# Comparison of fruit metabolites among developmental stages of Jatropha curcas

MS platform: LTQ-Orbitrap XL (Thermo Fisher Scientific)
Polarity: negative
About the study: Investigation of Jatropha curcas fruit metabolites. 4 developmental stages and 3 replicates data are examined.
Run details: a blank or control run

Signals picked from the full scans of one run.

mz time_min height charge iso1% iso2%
577.475 8.81 4.5e4 - - -
577.412 8.84 5.8e4 - - -
964.503 8.87 4.9e4 - - -
256.935 8.87 4.9e4 - - -
1324.646 8.90 4.8e4 - - -
577.268 8.93 4.5e4 - - -
577.324 8.93 4.3e4 - - -
366.112 8.93 4.2e4 - - -
288.946 8.96 4.2e4 - - -
1100.681 8.99 4.5e4 - - -
220.966 8.99 4.3e4 - - -
577.113 8.99 3.1e4 - - -
178.977 9.02 4.7e4 - - -
577.330 9.02 4.1e4 - - -
577.166 9.02 3.8e4 - - -
791.874 9.02 2.9e4 - - -
577.194 9.04 5.8e4 - - -
348.089 9.10 5.2e4 - - -
146.938 9.10 4.2e4 - - -
577.367 9.16 4.3e4 - - -
791.862 9.16 3.4e4 - - -
927.295 9.16 3.4e4 - - -
128.959 9.19 3.9e4 - - -
478.059 9.22 5.2e4 - - -
577.218 9.22 4.3e4 - - -
409.889 9.22 4.2e4 - - -
577.304 9.25 5.9e4 - - -
206.972 9.25 5.1e4 - - -
577.241 9.34 3.8e4 - - -
577.127 9.37 5.1e4 - - -
577.318 9.40 6.1e4 - - -
412.100 9.40 4.2e4 - - -
728.233 9.40 3.6e4 - - -
1198.652 9.43 3.2e4 - - -
700.209 9.46 6.1e4 - - -
305.115 9.49 6.2e4 - - -
715.220 9.49 4.3e4 - - -
577.232 9.49 3.4e4 - - -
385.081 9.52 4.3e4 - - -
577.156 9.52 4.1e4 - - -
577.210 9.55 6.8e4 - - -
304.098 9.64 3.0e4 - - -
577.318 9.70 6.6e4 - - -
1099.677 9.73 5.2e4 - - -
577.329 9.73 4.4e4 - - -
218.965 9.73 4.3e4 - - -
878.331 9.76 3.3e4 - - -
445.093 9.76 2.8e4 - - -
146.938 9.82 3.7e4 - - -
1181.436 9.87 3.9e4 - - -
577.356 9.90 6.0e4 - - -
592.049 9.90 4.9e4 - - -
1100.678 9.90 3.7e4 - - -
577.271 9.93 5.9e4 - - -
199.023 9.96 7.1e4 - - -
577.257 9.96 4.5e4 - - -
577.168 9.96 3.4e4 - - -
305.115 9.99 6.1e4 - - -
409.889 10.05 3.6e4 - - -
447.081 10.05 3.1e4 - - -
577.388 10.08 4.5e4 - - -
206.972 10.14 3.6e4 - - -
791.847 10.14 3.4e4 - - -
235.944 10.14 3.4e4 - - -
478.059 10.17 5.3e4 - - -
649.364 10.17 3.8e4 - - -
577.523 10.17 3.8e4 - - -
364.891 10.20 3.8e4 - - -
1052.287 10.23 6.3e4 - - -
254.938 10.23 5.1e4 - - -
577.413 10.23 4.8e4 - - -
220.966 10.23 3.2e4 - - -
188.705 10.26 5.7e4 - - -
577.444 10.26 4.4e4 - - -
304.104 10.26 3.1e4 - - -
256.935 10.26 2.9e4 - - -
1162.673 10.29 4.8e4 - - -
577.507 10.32 5.2e4 - - -
577.284 10.35 3.1e4 - - -
207.931 10.38 4.9e4 - - -
146.938 10.38 3.3e4 - - -
1136.658 10.44 5.0e4 - - -
412.100 10.47 4.0e4 - - -
577.563 10.50 5.2e4 - - -
197.966 10.50 3.5e4 - - -
592.049 10.56 5.3e4 - - -
188.677 10.59 2.9e4 - - -
199.013 10.62 4.4e4 - - -
964.505 10.65 4.8e4 - - -
220.965 10.65 4.0e4 - - -
661.389 10.65 3.7e4 - - -
577.382 10.68 5.2e4 - - -
178.977 10.68 4.0e4 - - -
577.341 10.76 3.6e4 - - -
350.104 10.76 3.3e4 - - -
304.098 10.79 3.5e4 - - -
199.016 10.94 6.7e4 - - -
577.156 10.94 4.8e4 - - -
1162.673 10.94 3.7e4 - - -
409.889 10.94 3.6e4 - - -
791.835 10.94 3.5e4 - - -
577.298 10.94 3.0e4 - - -
577.371 11.03 4.3e4 - - -
577.274 11.03 4.1e4 - - -
577.309 11.06 3.9e4 - - -
715.220 11.09 5.8e4 - - -
366.112 11.09 5.3e4 - - -
188.735 11.09 3.2e4 - - -
316.938 11.12 7.0e4 - - -
1323.647 11.12 6.6e4 - - -
1099.676 11.12 5.7e4 - - -
649.364 11.12 3.8e4 - - -
220.966 11.12 3.2e4 - - -
188.680 11.12 3.0e4 - - -
188.734 11.15 3.0e4 - - -
288.946 11.18 4.4e4 - - -
254.938 11.18 4.3e4 - - -
304.101 11.18 4.3e4 - - -
577.016 11.18 3.5e4 - - -
350.104 11.21 4.5e4 - - -
385.081 11.30 4.8e4 - - -
178.977 11.33 4.6e4 - - -
1163.676 11.33 4.1e4 - - -
349.098 11.36 6.6e4 - - -
283.954 11.36 6.2e4 - - -
577.376 11.39 5.5e4 - - -
235.944 11.39 3.6e4 - - -
188.673 11.42 2.8e4 - - -
577.338 11.45 5.4e4 - - -
409.889 11.45 3.8e4 - - -
206.972 11.47 4.0e4 - - -
577.185 11.50 3.7e4 - - -
348.089 11.53 5.7e4 - - -
1181.435 11.53 5.6e4 - - -
146.938 11.53 3.9e4 - - -
188.706 11.56 5.6e4 - - -
188.708 11.56 5.3e4 - - -
188.718 11.56 5.0e4 - - -
207.931 11.56 3.7e4 - - -
577.499 11.59 3.2e4 - - -
185.001 11.62 3.7e4 - - -
188.707 11.65 5.2e4 - - -
304.098 11.65 3.1e4 - - -
256.935 11.71 4.1e4 - - -
1053.285 11.71 3.6e4 - - -
577.576 11.74 4.7e4 - - -
577.510 11.74 4.5e4 - - -
178.977 11.74 3.3e4 - - -
318.935 11.77 5.0e4 - - -
348.109 11.80 6.2e4 - - -
316.938 11.80 6.1e4 - - -
577.555 11.86 4.0e4 - - -
927.298 11.86 3.7e4 - - -
349.098 11.89 6.2e4 - - -
220.967 11.89 3.6e4 - - -
197.954 11.89 2.9e4 - - -
128.959 11.92 4.2e4 - - -
577.479 11.95 4.7e4 - - -
1324.647 11.95 3.1e4 - - -
577.447 11.98 3.9e4 - - -
199.005 11.98 3.6e4 - - -
878.332 12.01 3.3e4 - - -
964.504 12.04 4.6e4 - - -
577.404 12.04 4.2e4 - - -
350.104 12.04 3.6e4 - - -
592.049 12.04 3.4e4 - - -
836.355 12.07 4.5e4 - - -
577.310 12.07 4.1e4 - - -
314.949 12.07 4.1e4 - - -
188.706 12.19 5.1e4 - - -
791.795 12.19 3.1e4 - - -
1162.674 12.22 5.0e4 - - -
866.298 12.22 4.9e4 - - -
318.935 12.22 4.0e4 - - -
715.221 12.25 4.2e4 - - -
577.511 12.28 4.8e4 - - -
577.444 12.30 4.7e4 - - -
188.683 12.30 3.2e4 - - -
577.425 12.33 6.6e4 - - -
409.889 12.33 3.4e4 - - -
197.948 12.33 3.1e4 - - -
1052.287 12.36 5.8e4 - - -
188.706 12.36 5.7e4 - - -
577.280 12.36 5.3e4 - - -
1136.658 12.39 5.2e4 - - -
348.088 12.39 4.2e4 - - -
396.112 12.39 3.7e4 - - -
267.967 12.45 6.5e4 - - -
577.544 12.45 5.1e4 - - -
577.460 12.45 3.5e4 - - -
144.992 12.45 3.2e4 - - -
577.365 12.48 5.4e4 - - -
220.965 12.48 4.0e4 - - -
577.485 12.51 5.4e4 - - -
385.081 12.54 4.3e4 - - -
964.505 12.54 3.4e4 - - -
577.388 12.57 5.1e4 - - -
254.938 12.57 4.0e4 - - -
866.298 12.57 3.5e4 - - -
577.225 12.60 5.1e4 - - -
649.363 12.60 5.0e4 - - -
577.311 12.66 5.4e4 - - -
304.099 12.69 4.3e4 - - -
285.908 12.69 4.1e4 - - -
252.996 12.72 4.6e4 - - -
318.935 12.72 4.2e4 - - -
314.949 12.72 3.5e4 - - -
327.797 12.72 3.0e4 - - -
129.055 12.75 3.1e4 - - -
197.950 12.75 3.1e4 - - -
235.944 12.78 4.6e4 - - -
348.093 12.78 3.7e4 - - -
577.266 12.81 5.4e4 - - -
288.946 12.81 4.0e4 - - -
1100.680 12.84 4.4e4 - - -
577.288 12.84 3.6e4 - - -
1181.438 12.84 3.5e4 - - -
577.344 12.87 5.5e4 - - -
146.938 12.90 4.2e4 - - -
592.049 12.90 4.0e4 - - -
577.362 12.90 3.3e4 - - -
348.109 12.93 4.5e4 - - -
199.001 12.96 3.0e4 - - -
577.558 12.99 5.2e4 - - -
207.931 12.99 4.1e4 - - -
577.488 13.02 4.3e4 - - -
836.356 13.07 5.1e4 - - -
577.503 13.07 3.8e4 - - -
892.312 13.10 5.3e4 - - -
577.283 13.10 5.2e4 - - -
348.089 13.10 4.4e4 - - -
327.973 13.13 5.0e4 - - -
577.461 13.13 4.3e4 - - -
188.688 13.13 4.2e4 - - -
144.991 13.19 4.0e4 - - -
577.475 13.22 5.4e4 - - -
700.208 13.28 5.9e4 - - -
304.100 13.28 2.8e4 - - -
649.363 13.31 4.5e4 - - -
178.977 13.34 4.6e4 - - -
577.243 13.40 4.3e4 - - -
288.946 13.40 4.3e4 - - -
577.233 13.49 4.0e4 - - -
836.356 13.52 4.5e4 - - -
791.783 13.52 3.2e4 - - -
577.364 13.55 3.9e4 - - -
1162.672 13.55 3.0e4 - - -
577.342 13.61 5.2e4 - - -
577.301 13.61 4.3e4 - - -
348.109 13.64 5.5e4 - - -
364.891 13.64 3.2e4 - - -
1100.677 13.67 3.3e4 - - -
1451.795 13.70 5.2e4 - - -
1181.434 13.70 5.1e4 - - -
207.931 13.76 4.7e4 - - -
1099.672 13.76 4.2e4 - - -
964.506 13.76 3.6e4 - - -
366.112 13.76 3.1e4 - - -
447.081 13.79 3.0e4 - - -
254.938 13.82 4.3e4 - - -
720.195 13.85 4.1e4 - - -
409.888 13.85 3.2e4 - - -
188.707 13.90 5.3e4 - - -
577.552 13.93 5.4e4 - - -
577.577 13.96 6.9e4 - - -
146.938 13.99 5.4e4 - - -
348.109 13.99 5.1e4 - - -
577.617 13.99 4.3e4 - - -
1041.610 13.99 3.5e4 - - -
220.966 13.99 3.5e4 - - -
577.603 14.02 6.1e4 - - -
577.536 14.02 3.9e4 - - -
199.004 14.05 6.3e4 - - -
188.737 14.05 3.0e4 - - -
577.406 14.08 4.0e4 - - -
188.681 14.08 3.3e4 - - -
364.891 14.11 5.2e4 - - -
577.492 14.11 4.0e4 - - -
592.048 14.11 3.6e4 - - -
412.100 14.11 3.2e4 - - -
316.938 14.14 5.6e4 - - -
577.380 14.17 5.2e4 - - -
207.931 14.17 5.0e4 - - -
577.350 14.20 5.9e4 - - -
577.261 14.20 3.9e4 - - -
366.112 14.20 3.2e4 - - -
197.946 14.26 3.5e4 - - -
649.364 14.26 3.2e4 - - -
829.313 14.35 3.5e4 - - -
661.388 14.38 3.1e4 - - -
447.081 14.38 3.0e4 - - -
1136.658 14.41 3.1e4 - - -
1181.433 14.44 4.4e4 - - -
1099.675 14.44 3.6e4 - - -
348.088 14.47 3.9e4 - - -
158.978 14.47 3.5e4 - - -
137.009 14.47 3.1e4 - - -
285.908 14.50 3.0e4 - - -
1042.609 14.50 3.0e4 - - -
590.052 14.53 5.3e4 - - -
1052.288 14.56 6.5e4 - - -
700.209 14.56 6.2e4 - - -
836.356 14.56 4.8e4 - - -
577.252 14.59 5.5e4 - - -
188.694 14.59 4.9e4 - - -
577.383 14.59 3.9e4 - - -
197.942 14.62 3.4e4 - - -
577.432 14.65 3.7e4 - - -
1162.673 14.65 3.4e4 - - -
592.048 14.68 3.9e4 - - -
144.991 14.68 3.9e4 - - -
1100.677 14.71 4.6e4 - - -
577.091 14.73 5.1e4 - - -
348.091 14.73 4.2e4 - - -
348.109 14.82 4.9e4 - - -
577.196 14.85 3.4e4 - - -
577.261 14.88 5.1e4 - - -
254.938 14.88 4.3e4 - - -
661.389 14.94 3.6e4 - - -
577.404 14.97 4.7e4 - - -
256.935 14.97 4.7e4 - - -
1136.659 14.97 3.3e4 - - -
1451.795 15.00 5.5e4 - - -
267.967 15.03 4.9e4 - - -
577.367 15.06 6.2e4 - - -
178.977 15.06 4.8e4 - - -
1100.677 15.06 4.4e4 - - -
128.959 15.06 3.9e4 - - -
1323.649 15.06 3.8e4 - - -
577.220 15.06 3.8e4 - - -
577.312 15.12 4.0e4 - - -
409.889 15.12 3.8e4 - - -
577.283 15.18 6.7e4 - - -
271.067 15.18 2.9e4 - - -
577.471 15.21 4.6e4 - - -
829.316 15.21 3.4e4 - - -
198.994 15.24 6.5e4 - - -
577.435 15.27 6.0e4 - - -
188.733 15.30 3.1e4 - - -
1099.676 15.36 5.1e4 - - -
892.313 15.39 4.6e4 - - -
171.056 15.39 3.2e4 - - -
577.271 15.42 4.6e4 - - -
218.958 15.45 3.2e4 - - -
577.142 15.48 3.2e4 - - -
577.301 15.51 5.8e4 - - -
577.330 15.51 3.2e4 - - -
207.931 15.53 5.8e4 - - -
1181.434 15.53 4.9e4 - - -
172.088 15.53 2.8e4 - - -
188.712 15.56 5.5e4 - - -
144.991 15.56 5.4e4 - - -
316.938 15.56 4.5e4 - - -
366.112 15.56 3.5e4 - - -
878.331 15.62 3.2e4 - - -
577.391 15.62 3.0e4 - - -
791.772 15.65 3.0e4 - - -
1162.673 15.68 4.9e4 - - -
1099.674 15.68 3.5e4 - - -
314.949 15.68 3.4e4 - - -
649.363 15.71 4.2e4 - - -
577.516 15.80 5.1e4 - - -
271.067 15.80 3.5e4 - - -
447.081 15.80 3.2e4 - - -
577.371 15.83 6.0e4 - - -
592.048 15.83 3.2e4 - - -
573.067 15.86 5.4e4 - - -
577.270 15.89 4.0e4 - - -
577.380 15.92 5.4e4 - - -
577.217 15.92 4.8e4 - - -
577.306 15.92 4.1e4 - - -
366.111 15.92 2.9e4 - - -
715.220 15.95 5.1e4 - - -
577.247 15.95 3.9e4 - - -
318.935 15.95 3.5e4 - - -
285.907 15.95 2.9e4 - - -
577.334 16.01 5.9e4 - - -
577.353 16.01 4.6e4 - - -
1099.673 16.07 3.9e4 - - -
836.355 16.10 5.3e4 - - -
348.109 16.10 4.6e4 - - -
577.467 16.10 4.4e4 - - -
364.891 16.10 4.3e4 - - -
577.284 16.16 5.1e4 3 73 -
128.959 16.16 3.3e4 - - -
478.058 16.22 5.9e4 - - -
577.401 16.30 4.6e4 - - -
649.363 16.30 4.3e4 - - -
964.503 16.33 3.8e4 - - -
254.938 16.36 5.4e4 - - -
577.191 16.36 4.7e4 - - -
288.946 16.36 3.7e4 - - -
577.290 16.39 5.1e4 - - -
1162.674 16.45 3.5e4 - - -
316.938 16.48 4.7e4 - - -
577.347 16.48 4.2e4 - - -
220.965 16.48 3.8e4 - - -
577.440 16.48 3.5e4 - - -
171.056 16.48 3.4e4 - - -
791.748 16.48 3.0e4 - - -
